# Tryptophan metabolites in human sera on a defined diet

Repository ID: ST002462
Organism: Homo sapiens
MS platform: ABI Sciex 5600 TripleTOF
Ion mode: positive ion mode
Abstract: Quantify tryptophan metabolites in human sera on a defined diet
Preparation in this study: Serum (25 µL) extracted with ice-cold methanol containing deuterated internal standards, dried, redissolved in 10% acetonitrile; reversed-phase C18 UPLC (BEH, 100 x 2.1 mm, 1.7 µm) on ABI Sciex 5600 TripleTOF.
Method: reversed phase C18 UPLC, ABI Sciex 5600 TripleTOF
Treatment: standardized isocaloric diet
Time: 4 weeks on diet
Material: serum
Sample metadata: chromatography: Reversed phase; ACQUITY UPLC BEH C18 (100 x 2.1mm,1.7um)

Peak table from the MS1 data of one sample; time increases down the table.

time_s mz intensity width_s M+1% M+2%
478 69.998 3.3e2 25 - -
478 383.308 1.7e2 25 - -
478 341.234 8.7e1 18 - -
478 125.976 8.2e1 41 - -
478 124.049 6.3e1 23 - -
481 143.973 5.3e2 9 - -
481 239.116 4.2e2 14 - -
481 72.942 2.1e2 57 - -
481 110.019 1.4e2 14 - -
481 99.052 1.2e2 32 - -
483 405.294 4.6e2 18 40 -
483 109.110 4.3e2 16 - -
483 203.071 3.4e2 11 - -
483 149.074 1.3e2 16 - -
485 319.165 2.6e2 14 - -
485 97.962 1.4e2 37 - -
485 171.166 1.3e2 41 - -
485 261.175 1.2e2 21 - -
485 235.159 1.0e2 32 - -
485 158.169 6.6e1 55 - -
488 227.152 5.9e2 25 - -
488 151.089 3.8e2 14 - -
488 126.975 3.3e2 21 - -
488 153.142 2.2e2 16 - -
488 55.012 2.1e2 14 - -
488 329.227 2.1e2 9 - -
488 167.933 9.2e1 28 - -
488 102.021 8.0e1 28 - -
488 85.001 6.9e1 101 - -
488 132.015 6.8e1 39 - -
488 140.001 6.5e1 21 - -
488 111.054 6.2e1 28 - -
488 130.019 3.7e1 11 - -
492 177.109 4.8e2 16 - -
492 222.170 3.0e2 16 - -
492 311.181 3.0e2 14 - -
492 181.140 2.9e2 14 - -
492 139.088 1.6e2 21 - -
492 138.990 7.6e1 23 - -
492 158.095 6.5e1 34 - -
